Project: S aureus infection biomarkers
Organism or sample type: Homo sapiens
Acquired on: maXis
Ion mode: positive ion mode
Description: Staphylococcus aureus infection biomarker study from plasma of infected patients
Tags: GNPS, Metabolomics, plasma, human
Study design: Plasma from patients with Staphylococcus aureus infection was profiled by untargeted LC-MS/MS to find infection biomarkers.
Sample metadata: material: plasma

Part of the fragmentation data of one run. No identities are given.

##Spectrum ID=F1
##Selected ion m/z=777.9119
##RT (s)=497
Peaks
119.0534; 8
133.0863; 11
146.9813; 94
147.0494; 6
177.1117; 5
184.0738; 100
185.0760; 9
207.1073; 6
575.5071; 21
576.5067; 10
597.4871; 54
598.4939; 15
721.4800; 43
722.4857; 14
//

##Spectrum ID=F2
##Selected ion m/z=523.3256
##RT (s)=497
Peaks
184.0727; 3
465.2473; 4
466.2515; 1
467.2619; 7
468.2656; 2
521.3101; 28
523.3256; 100
//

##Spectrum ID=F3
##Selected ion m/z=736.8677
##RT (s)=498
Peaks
119.0524; 4
133.0855; 21
163.0795; 6
167.0546; 8
177.1129; 10
184.0736; 100
185.0752; 19
186.0780; 8
239.0947; 5
381.2987; 19
736.8647; 15
//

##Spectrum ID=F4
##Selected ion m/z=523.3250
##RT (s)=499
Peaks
184.0735; 3
465.2469; 2
466.2507; 1
467.2626; 7
468.2661; 1
521.3094; 12
523.3248; 100
//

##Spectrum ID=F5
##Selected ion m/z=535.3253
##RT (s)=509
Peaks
115.0484; 1
184.0723; 3
241.1922; 1
247.2019; 1
277.2129; 2
279.1561; 4
282.2797; 2
307.1079; 1
393.2235; 1
405.1885; 1
479.2599; 11
480.1700; 1
480.2719; 2
535.3251; 100
//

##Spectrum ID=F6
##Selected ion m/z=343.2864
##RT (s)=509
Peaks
81.0633; 5
96.0780; 5
124.9827; 4
125.0018; 10
184.0722; 100
185.0820; 6
236.2372; 4
256.2661; 6
262.2491; 27
263.2519; 6
264.2684; 39
265.2674; 7
//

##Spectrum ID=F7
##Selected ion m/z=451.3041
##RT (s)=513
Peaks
95.0899; 6
121.1013; 9
123.1187; 8
135.1145; 6
143.0851; 5
184.0712; 12
184.9465; 9
199.0070; 5
272.9958; 6
339.1747; 8
340.1811; 7
449.2800; 8
449.3117; 11
451.3025; 100
//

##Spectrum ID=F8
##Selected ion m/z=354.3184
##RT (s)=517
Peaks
86.0975; 9
125.0013; 12
184.0731; 100
185.0736; 5
262.2552; 5
263.2508; 5
264.2682; 42
265.2702; 7
//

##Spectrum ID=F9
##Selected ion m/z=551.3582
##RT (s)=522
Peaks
124.0838; 4
165.0894; 5
187.1591; 3
298.3400; 3
421.2173; 3
493.2828; 5
495.2946; 8
549.3412; 27
551.3564; 100
//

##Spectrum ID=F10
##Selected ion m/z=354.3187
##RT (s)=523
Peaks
98.9838; 7
125.0011; 24
184.0739; 100
185.0769; 10
186.0800; 5
229.2003; 4
262.2484; 7
263.2615; 5
264.2677; 56
265.2725; 13
//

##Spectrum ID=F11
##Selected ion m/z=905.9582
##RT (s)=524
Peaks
119.0515; 5
133.0854; 21
144.0765; 4
147.0463; 8
159.1018; 6
163.0800; 7
166.0950; 4
177.1122; 13
184.0758; 17
189.0945; 5
207.1049; 10
251.1337; 4
305.9812; 31
905.9534; 100
//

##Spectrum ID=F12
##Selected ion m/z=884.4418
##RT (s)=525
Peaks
119.0519; 9
133.0850; 11
144.0760; 4
147.0460; 4
163.0795; 6
166.0926; 4
177.1118; 7
184.0752; 11
207.1024; 8
251.1301; 4
283.9979; 8
299.0659; 4
305.9875; 5
884.4401; 100
//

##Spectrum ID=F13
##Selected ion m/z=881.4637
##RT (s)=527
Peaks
89.0635; 6
119.0526; 9
133.0848; 20
147.0462; 7
163.0789; 9
177.1082; 12
184.0736; 100
207.1067; 7
233.1241; 5
268.0091; 10
284.0003; 9
305.9796; 31
306.9846; 5
355.0760; 5
//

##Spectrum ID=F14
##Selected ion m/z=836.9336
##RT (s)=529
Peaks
89.0614; 4
119.0511; 6
133.0855; 18
147.0444; 8
163.0781; 8
177.1101; 8
184.0737; 100
185.0777; 5
207.1057; 10
236.2399; 5
251.1333; 5
264.2698; 5
359.0302; 5
492.4828; 5
//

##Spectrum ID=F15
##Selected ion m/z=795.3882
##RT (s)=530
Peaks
133.0855; 8
184.0730; 100
185.0762; 6
651.5414; 5
795.3851; 54
//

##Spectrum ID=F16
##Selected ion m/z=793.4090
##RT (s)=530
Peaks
133.0846; 9
184.0731; 100
185.0769; 11
186.0775; 5
207.1047; 7
651.5356; 6
652.5382; 4
//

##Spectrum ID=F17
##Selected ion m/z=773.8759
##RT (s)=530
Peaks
119.0529; 4
133.0855; 6
147.0473; 4
163.0771; 4
167.0554; 3
177.1121; 4
184.0733; 63
185.0755; 5
207.1054; 7
773.8738; 100
//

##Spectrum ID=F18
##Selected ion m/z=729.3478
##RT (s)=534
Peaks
184.0733; 100
185.0759; 4
729.3471; 11
//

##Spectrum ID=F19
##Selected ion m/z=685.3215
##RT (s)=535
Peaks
89.0573; 5
119.0508; 7
133.0851; 13
147.0455; 8
163.0735; 5
167.0567; 12
177.1086; 6
184.0738; 17
189.0978; 7
207.1064; 10
251.1286; 7
283.1727; 4
299.0620; 5
685.3177; 100
//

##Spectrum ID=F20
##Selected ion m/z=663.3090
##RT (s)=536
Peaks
89.0573; 7
119.0525; 13
147.0482; 19
163.0789; 14
166.0968; 7
167.0530; 12
169.0548; 8
184.0817; 10
189.1014; 7
207.1060; 23
239.0960; 9
356.0711; 7
360.0214; 8
663.3056; 100
//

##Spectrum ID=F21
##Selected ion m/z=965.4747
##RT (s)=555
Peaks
115.0724; 5
131.0703; 4
133.0850; 15
134.0841; 4
144.0761; 4
145.0699; 3
147.0461; 5
163.0772; 4
177.1131; 10
189.0898; 5
207.1066; 6
221.1373; 4
251.1281; 4
965.4772; 100
//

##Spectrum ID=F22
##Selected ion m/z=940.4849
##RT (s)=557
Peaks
89.0612; 30
115.0760; 31
133.0843; 100
147.0448; 51
159.1027; 30
163.0787; 30
177.1122; 61
188.1060; 24
189.0945; 40
207.1060; 70
221.1365; 32
233.1189; 23
283.1747; 23
299.0639; 23
//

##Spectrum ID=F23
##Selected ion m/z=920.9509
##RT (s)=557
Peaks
89.0606; 3
115.0758; 3
119.0534; 5
133.0852; 19
144.0791; 5
147.0469; 7
159.0983; 4
163.0791; 6
177.1117; 8
189.0949; 6
207.1048; 10
239.0936; 4
251.1325; 3
920.9469; 100
//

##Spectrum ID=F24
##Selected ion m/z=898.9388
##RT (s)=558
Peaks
89.0599; 1
115.0733; 2
119.0510; 2
133.0848; 8
147.0450; 3
163.0806; 1
166.0883; 1
175.0922; 1
177.1116; 4
184.0718; 2
189.0925; 2
207.1057; 4
251.1328; 2
898.9360; 100
//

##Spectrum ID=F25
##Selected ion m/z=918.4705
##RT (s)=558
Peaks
89.0599; 23
115.0746; 27
119.0533; 39
133.0841; 100
145.0651; 25
147.0486; 60
159.1005; 23
163.0782; 57
177.1120; 59
189.0952; 34
207.1047; 58
221.1408; 27
233.1154; 28
251.1292; 76
//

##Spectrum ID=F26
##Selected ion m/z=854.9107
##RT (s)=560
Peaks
89.0603; 2
119.0521; 3
133.0850; 5
144.0786; 1
147.0449; 2
163.0772; 1
166.0892; 1
177.1123; 2
184.0724; 8
189.0934; 1
207.1057; 2
239.0963; 1
251.1303; 1
854.9075; 100
//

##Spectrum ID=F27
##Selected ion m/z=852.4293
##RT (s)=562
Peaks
89.0593; 8
119.0494; 8
133.0839; 35
147.0459; 24
163.0779; 23
166.0901; 7
167.0536; 12
177.1145; 10
184.0722; 100
207.1058; 20
239.0962; 8
251.1300; 11
299.0607; 9
305.9785; 8
//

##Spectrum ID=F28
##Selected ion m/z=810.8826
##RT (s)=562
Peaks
184.0727; 100
185.0759; 5
810.8819; 34
//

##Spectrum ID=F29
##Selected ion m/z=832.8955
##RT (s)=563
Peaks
89.0614; 5
133.0851; 9
146.9841; 5
147.0457; 4
177.1115; 6
184.0727; 100
185.0782; 8
207.1041; 7
251.1253; 5
647.5049; 6
771.4944; 4
830.5613; 4
832.8944; 73
//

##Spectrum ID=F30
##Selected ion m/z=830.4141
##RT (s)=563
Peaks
89.0589; 5
119.0511; 7
133.0860; 11
145.0677; 4
147.0469; 9
163.0774; 8
167.0520; 5
177.1135; 7
184.0733; 100
185.0754; 4
188.1004; 4
207.1035; 9
647.4999; 6
//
